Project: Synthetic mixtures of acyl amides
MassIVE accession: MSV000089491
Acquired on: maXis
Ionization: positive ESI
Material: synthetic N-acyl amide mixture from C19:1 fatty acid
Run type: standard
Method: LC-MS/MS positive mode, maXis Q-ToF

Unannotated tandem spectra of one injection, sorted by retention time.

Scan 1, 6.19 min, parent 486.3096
486.3056:8 450.3335:6 432.3237:9 343.1826:5 297.1281:5 237.1141:6 157.0796:5 156.0770:100 123.0447:6 110.0719:28

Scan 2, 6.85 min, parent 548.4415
548.4424:91 532.4282:6 531.4377:42 530.4307:100 390.3521:25 270.1765:12 253.1612:8 252.1695:33 235.1456:40 217.1328:6 181.0838:7 173.1084:6 139.0772:9 112.0884:11 95.0597:10

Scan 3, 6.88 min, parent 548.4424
548.4420:99 532.4333:8 531.4370:36 530.4321:100 391.3538:6 390.3448:18 363.1749:4 321.1322:3 271.1851:3 270.1795:12 253.1565:11 252.1690:29 236.1463:5 235.1456:44 205.1354:5 112.0875:8 95.0839:3 95.0611:9

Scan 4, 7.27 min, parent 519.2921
519.2930:13 401.2907:5 400.2884:14 399.2754:7 398.2717:23 364.2859:6 335.2394:5 311.2390:7 279.2678:8 277.2517:5 243.0269:8 242.0335:10 241.0312:100 195.0249:16 177.9998:13 153.9984:11 153.9803:8 151.9834:78 122.0269:66 120.0111:14 95.0849:6 81.0697:6

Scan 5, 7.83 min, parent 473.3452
473.3444:100 460.3228:3 459.3208:7 432.3074:1 415.3301:2 198.0842:12 181.0593:1 153.0609:3 152.0788:9 138.0527:2 137.0726:1 101.0575:1

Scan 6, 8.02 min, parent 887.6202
446.3170:5 445.3180:18 444.3144:70 427.3070:3 426.3030:8 382.3217:3 381.3194:22 380.3159:86 334.3095:4 168.0498:4 167.0557:7 166.0533:100 149.0263:5

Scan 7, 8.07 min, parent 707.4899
707.4922:100 705.3834:1 339.1424:1 337.1201:1 279.1241:2 253.1053:2 133.0870:1 123.0413:2 121.0609:1

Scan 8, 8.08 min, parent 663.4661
663.4656:100 267.1182:1 265.1031:1 197.0793:1 137.0569:1 123.0789:1 97.0659:1

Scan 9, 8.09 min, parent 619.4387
619.4396:100 558.0154:3 541.0090:1 540.0071:7 477.9864:5 475.9951:1 455.9877:3 415.9690:1 413.9744:2 395.9639:1 393.9729:1 353.9549:1 331.9479:1 289.9427:1 267.9427:1 181.0846:1 123.0413:1

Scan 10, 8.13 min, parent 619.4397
619.4398:100 558.0183:3 541.0153:1 540.0054:8 477.9838:3 475.9963:2 455.9909:1 415.9686:1 393.9758:2 391.9751:1 351.9658:1 331.9537:1 329.9574:1 287.9486:1 274.9324:1 253.1415:1

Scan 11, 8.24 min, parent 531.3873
531.3859:100 197.0804:2 179.0713:2 137.0567:3 123.0422:4

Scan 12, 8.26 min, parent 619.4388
619.4395:100 559.3622:3 559.0237:3 558.0144:19 541.0128:5 540.0077:43 477.9868:21 475.9916:11 415.9731:7 413.9773:4 393.9702:14 352.9421:4 331.9523:3 291.9366:4 289.9447:4 237.1150:4 144.0829:3 139.0654:3 137.0567:4 123.0400:8 121.0610:3

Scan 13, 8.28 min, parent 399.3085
399.3084:100 267.1196:3 123.0402:7 121.1011:7 120.0649:18 102.0533:4 95.0902:3

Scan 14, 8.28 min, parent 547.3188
547.3233:4 545.4026:8 545.3589:4 545.2565:4 487.3389:2 271.0595:6 270.0611:9 269.0598:100 253.0370:4 252.0331:29 251.1016:3 251.0478:4 234.0246:6 225.0498:3 224.0596:9 223.0538:55 210.0256:7 206.0278:20 177.0913:3 137.0555:5

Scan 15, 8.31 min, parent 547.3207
545.3979:3 271.0546:5 270.0638:14 269.0595:100 253.0382:3 252.0328:30 234.0220:6 225.0496:2 224.0551:5 223.0540:52 210.0220:7 207.0328:2 206.0277:17 195.0344:3 194.0268:3 135.1169:2 121.1002:2 95.0833:2 93.0674:2

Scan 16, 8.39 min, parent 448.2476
448.2482:100 446.3300:3 445.3293:3 112.0879:6 95.0605:9

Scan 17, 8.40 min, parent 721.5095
721.5060:100 719.4450:3 700.5434:2 547.3519:2 462.0464:2 449.2524:3 448.2494:10 440.2853:4 422.2758:2 323.1458:4 307.1484:2 295.1572:2 194.0933:2 126.0225:3 123.0799:3

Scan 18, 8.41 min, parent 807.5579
406.2835:5 405.2870:15 404.2833:58 280.2709:3 279.2685:12 261.2575:4 128.0193:5 127.0235:3 126.0219:100

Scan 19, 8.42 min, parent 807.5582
406.2867:5 405.2872:15 404.2837:55 280.2736:2 279.2690:12 261.2577:6 128.0180:6 127.0240:5 126.0219:100 123.1173:2 109.1016:2

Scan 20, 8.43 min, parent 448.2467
448.2470:100 445.3432:3 112.0870:13 95.0591:11

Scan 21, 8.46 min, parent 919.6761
461.3459:10 460.3428:32 414.3363:4 279.2682:2 183.0845:10 182.0813:100 165.0549:17 137.0787:2 136.0754:29

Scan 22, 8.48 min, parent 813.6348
461.3456:5 460.3422:18 414.3361:3 279.2683:3 183.0846:11 182.0814:100 166.0574:2 165.0547:23 137.0789:4 136.0756:39

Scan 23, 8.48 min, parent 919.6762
461.3445:10 460.3398:20 255.1173:4 197.0770:5 183.0869:13 182.0812:100 165.0557:18 137.0841:6 136.0765:36 123.0429:4

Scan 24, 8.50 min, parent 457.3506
457.3504:100 398.2625:2 327.1390:1 261.1315:2 197.0774:1 188.0748:1 182.0816:9 181.0878:1 165.0538:11 147.0441:2 137.0794:1 137.0549:1 136.0749:13 123.0433:3 119.0479:2 111.1177:1 111.0832:1 109.1016:1 95.0836:1 95.0505:1 93.0721:1 91.0530:2

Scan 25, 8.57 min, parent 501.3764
501.3758:100 499.3636:2 458.3448:5 457.3461:7 412.3239:3 223.0717:4 214.0867:2 206.1143:4 206.0436:9 203.0833:2 195.1016:2 188.0353:2 181.0872:2 180.0820:2 179.0831:13 175.0889:2 163.0581:3 162.0557:31 157.0746:2 123.0407:3 95.0867:2 86.0582:2

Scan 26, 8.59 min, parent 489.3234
489.3299:6 487.3617:100 487.2735:3 209.0782:5 145.0836:6 144.0815:46 121.0613:3 110.0725:3

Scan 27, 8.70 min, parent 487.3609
487.3599:100 431.2796:4 281.1518:3 223.0924:4 174.0549:3 151.0744:3 123.0412:8

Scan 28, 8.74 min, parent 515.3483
296.2964:6 279.2693:7 237.0884:20 220.0611:29 209.0902:25 203.0533:6 202.0497:46 193.0690:15 192.0655:75 191.0816:6 175.0588:9 174.0550:99 164.0715:10 163.0860:24 150.0544:18 148.0391:12 147.0612:9 146.0602:100 136.0762:45 123.0394:6 120.0438:25 94.0643:12

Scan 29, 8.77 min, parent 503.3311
503.3338:6 501.3758:46 226.0707:5 225.0693:47 210.0405:5 209.0461:14 208.0426:100 180.0474:3 180.0109:2 166.0313:6 150.0081:2 149.0053:11

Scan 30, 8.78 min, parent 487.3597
487.3605:100 144.0807:18 123.0424:4

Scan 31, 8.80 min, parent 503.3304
503.3362:5 501.3765:30 227.0637:4 226.0719:12 225.0696:80 210.0403:5 209.0458:14 208.0428:100 180.0482:2 166.0306:3 149.0068:6

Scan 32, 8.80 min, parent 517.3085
515.3627:24 473.3190:21 456.2912:9 445.3340:9 240.0543:15 239.0483:93 224.0170:7 223.0233:12 222.0224:100 221.0384:8 204.0093:8 197.0566:8 196.0632:10 195.1002:10 195.0585:74 192.0094:9 179.0368:14 178.0311:36 123.1182:7 123.0777:7 123.0404:20 109.1022:8

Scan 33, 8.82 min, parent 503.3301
503.3309:4 501.3762:4 227.0659:4 226.0727:10 225.0693:80 210.0398:5 209.0456:11 208.0430:100 180.0473:3 166.0331:4 149.0055:6

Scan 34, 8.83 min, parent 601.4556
601.4559:100 434.3364:3 433.3344:4 388.3214:2 387.3357:9 357.1336:2 345.1563:2 325.1295:2 323.1830:2 306.1738:2 283.1139:2 277.1827:4 235.1317:2 211.0925:3 197.0771:3 181.0823:4 139.0733:2 137.0570:3 123.0410:2

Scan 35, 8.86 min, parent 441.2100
380.3226:43 349.1605:21 311.1447:22 249.1095:24 239.0967:25 237.1100:35 223.0978:33 181.0856:58 123.0799:47 123.0401:100 121.0620:32 109.0995:30 95.0864:26

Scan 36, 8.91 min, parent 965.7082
485.3653:3 484.3615:17 483.3583:54 465.3477:5 438.3561:5 437.3528:14 206.1005:12 205.0973:100 189.0740:9 188.0708:65 187.0862:2 160.0947:4 159.0917:29 146.0601:2 130.0649:4

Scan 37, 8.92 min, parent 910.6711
485.3678:3 484.3621:13 483.3590:38 465.3486:3 438.3561:5 437.3508:11 428.3205:5 380.3172:3 206.1002:13 205.0972:100 189.0735:9 188.0706:77 187.0862:3 159.0919:29 150.0581:18 146.0598:3 130.0645:4

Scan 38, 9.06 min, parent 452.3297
449.2907:5 417.3596:5 416.3544:37 267.1188:4 239.0915:4 237.1089:7 209.0780:8 205.0822:5 193.0853:11 160.0748:12 159.0814:4 151.1145:4 138.0903:23 123.0728:5 123.0414:8 122.0682:6 121.0644:100 103.0555:4 97.0637:4 93.0705:5

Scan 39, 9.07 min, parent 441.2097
439.2300:7 438.2902:7 380.1783:6 365.1934:6 311.1443:11 267.1198:8 253.1011:7 251.0900:10 237.1107:13 209.0799:6 195.0997:14 179.0689:10 177.0864:7 166.0877:60 149.0610:9 139.0703:7 137.0590:13 123.0414:13 121.0834:7 121.0621:13 120.0799:100 109.1045:8

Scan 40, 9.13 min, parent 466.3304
466.3307:100 405.2268:3 351.1776:2 323.1475:2 295.1509:2 279.1566:4 253.0955:2 209.0788:2 205.0803:2 195.0965:3 193.0845:2 188.0680:10 165.0510:3 163.0719:4 132.1010:4 123.0847:2 123.0451:3 86.0976:5

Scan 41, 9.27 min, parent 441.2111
438.4685:16 293.1696:20 255.1196:19 239.0911:16 237.1121:35 235.1299:23 219.1000:17 195.1010:34 193.0852:25 166.0869:55 137.0564:18 123.0425:35 120.0816:100

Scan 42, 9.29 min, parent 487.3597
487.3620:100 485.3557:6 485.2852:2 221.1185:3 211.0950:3 209.0794:4 193.0855:3 189.0731:2 188.0720:17 183.0612:3 163.1499:3 159.0934:8 146.0657:3 123.0403:6

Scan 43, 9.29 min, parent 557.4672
557.4648:100 555.3221:5 339.1461:6 313.1618:5 255.1201:7 253.1074:6 251.0835:5 237.1100:13 225.0752:5 223.0947:7 221.1147:6 211.0952:6 194.0864:6 193.0882:5 181.0845:19 179.0724:6 165.0565:6 164.0816:10 137.0558:8 123.0414:11 120.0855:6 109.1013:6

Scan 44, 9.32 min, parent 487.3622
487.3617:100 485.3777:2 431.3513:2 209.0759:4 205.0940:3 189.0807:3 188.0704:19 160.0953:2 159.0923:9 146.0673:2 144.0832:2 137.0559:3 123.0436:2 109.1002:2

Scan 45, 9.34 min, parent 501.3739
501.3750:100 499.3660:8 498.3244:5 367.1721:3 295.1507:5 293.1389:3 253.1072:4 251.1230:3 223.1069:3 209.0807:4 206.0735:3 183.0606:3 181.0826:7 179.0695:4 175.1152:3 174.0534:7 146.0581:5 136.0731:5 123.0765:3 123.0406:8 97.0666:3

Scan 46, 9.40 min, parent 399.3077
399.3081:100 267.1200:8 265.1091:6 255.1527:5 211.0924:7 209.0789:10 207.1020:6 193.0832:11 181.0865:7 149.0594:5 124.0438:6 123.0409:9 121.0614:7

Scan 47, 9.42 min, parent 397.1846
395.1977:34 267.1181:27 265.1092:24 223.0936:20 209.0776:100 179.1011:32 137.0574:23 125.0206:27 123.0408:39 121.0631:29 120.0656:19 118.0874:46 116.0727:49

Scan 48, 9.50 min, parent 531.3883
531.3869:100 529.4197:9 529.3071:2 529.2610:2 473.3260:2 429.2746:2 329.1594:1 269.1354:1 255.1234:2 253.1443:3 237.1105:2 209.0750:3 197.0799:3 183.0589:2 179.0642:2 139.0746:2 137.0569:3 125.0204:2 123.0427:4

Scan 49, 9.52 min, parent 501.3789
501.3777:100 499.3815:4 445.3560:3 441.3994:3 309.1617:2 253.1396:2 251.1248:3 221.1158:3 209.0793:4 195.1002:3 181.0910:2 179.0691:3 165.0540:2 139.0759:3 137.0579:4 123.0416:9 121.0651:3 111.0053:3

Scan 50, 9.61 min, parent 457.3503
457.3498:100 455.3358:4 455.2657:5 455.2267:5 325.1609:3 271.1136:3 269.1348:3 267.1200:3 255.1190:4 237.1096:6 235.0923:3 209.0780:5 197.0785:4 195.0996:7 193.0852:5 181.0839:4 180.1056:3 163.0757:6 153.0525:3 137.0568:6 123.0410:12 121.0601:4

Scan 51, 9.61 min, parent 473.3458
473.3435:100 471.3363:4 417.3736:3 267.1210:5 255.1092:3 251.0887:3 237.1112:3 195.0962:3 181.0836:3 123.0420:6

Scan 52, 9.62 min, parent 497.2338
495.2336:44 367.1739:52 295.1538:31 293.1400:34 269.1363:29 253.1041:31 251.1332:31 251.0890:35 237.1142:95 223.0987:47 209.0790:33 207.0986:36 197.0804:91 196.0732:38 195.1003:42 193.0887:41 181.0829:75 179.0674:40 165.0507:42 137.0609:32 123.0418:100 121.0614:42

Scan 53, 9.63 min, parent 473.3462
473.3443:100 471.3639:6 470.3523:6 417.3692:6 325.1650:4 251.0861:5 237.1111:4 211.0975:3 209.0790:8 197.0800:4 195.0946:3 191.0647:3 177.0882:3 165.0541:4 137.0554:3 123.0414:9

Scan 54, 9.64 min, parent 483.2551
481.2550:24 309.1696:26 295.1509:50 291.1603:23 253.1480:22 239.0905:42 237.1114:100 235.1303:36 223.0898:22 220.1030:21 209.0773:68 197.0792:52 195.0977:22 193.0876:30 191.0690:29 189.0743:32 181.0814:42 179.0681:27 177.0893:23 163.0719:27 123.0397:46 121.0619:22

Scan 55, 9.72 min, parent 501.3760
501.3771:100 499.3605:2 445.3638:2 311.1512:2 309.1651:4 283.1155:2 251.1262:3 237.1081:3 223.0940:2 209.0747:2 195.1005:4 193.0835:2 181.0845:4 179.0693:2 163.0764:2 137.0598:2 123.0834:2 123.0413:6

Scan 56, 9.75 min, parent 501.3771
501.3766:100 499.3452:2 367.1877:2 309.1346:2 287.1237:2 255.1177:2 251.1233:2 237.1038:3 223.0907:3 209.0779:5 197.0792:3 193.0899:3 181.0845:5 179.1037:3 179.0687:5 165.0523:2 153.0527:2 137.0564:3 123.0431:4

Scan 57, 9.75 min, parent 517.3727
517.3708:100 515.4085:7 481.2828:2 403.2447:4 369.1934:2 348.1810:2 347.1775:5 291.1156:2 255.1171:3 251.1300:3 251.0960:2 237.1080:3 209.0762:7 193.0822:3 183.0625:3 181.0832:7 177.0886:3 165.0531:3 140.0415:2 137.0965:2 137.0565:3 123.0414:11

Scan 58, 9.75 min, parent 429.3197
429.3196:100 427.3340:5 427.2781:4 427.2081:3 426.3229:3 239.0912:3 235.0905:4 223.0958:5 197.1138:3 197.0811:4 137.0551:3 123.1192:4 123.0800:5 123.0410:11 97.0639:4

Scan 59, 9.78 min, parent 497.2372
497.2390:16 495.5723:51 494.5656:100 325.1598:18 309.1719:23 307.1544:17 293.1340:25 277.1383:17 237.1089:32 221.1163:20 209.0794:27 197.0786:29 193.1235:16 193.0818:25 181.0855:47 179.0677:18 165.0514:23 163.0694:20 137.0547:37 123.1166:17 123.0416:67 121.0622:37

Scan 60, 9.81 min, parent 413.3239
413.3240:100 411.3096:3 283.1213:4 263.1197:4 255.1219:4 251.0905:3 223.0899:3 209.0794:8 181.0826:5 139.0737:3 123.0423:8 121.0645:5 109.1021:3

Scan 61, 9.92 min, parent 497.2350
495.5771:34 495.3074:25 494.5669:54 494.2452:24 365.1705:23 325.1691:34 293.1730:28 267.1202:26 253.1064:35 251.1246:47 251.0960:31 237.1110:80 235.0979:26 223.0936:31 221.1147:26 209.0740:28 197.0777:30 195.0996:31 181.0836:80 137.0575:55 123.0410:100 121.0593:24

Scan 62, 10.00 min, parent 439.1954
437.2462:96 437.2221:69 436.4514:43 307.1558:32 279.1197:33 277.1405:36 267.1218:46 251.1239:45 251.0900:31 237.1103:100 235.1303:53 223.0928:37 209.0787:78 197.0790:32 195.1020:37 193.0855:62 181.0840:57 179.0672:37 177.0872:39 144.0792:88 137.0589:34 123.0420:71

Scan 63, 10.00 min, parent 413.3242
413.3232:100 283.1186:4 268.1275:3 237.1106:3 223.0950:4 209.0777:5 197.0737:4 181.0836:8 179.0658:4 165.0885:3 137.0580:4 123.0413:15 121.0645:13
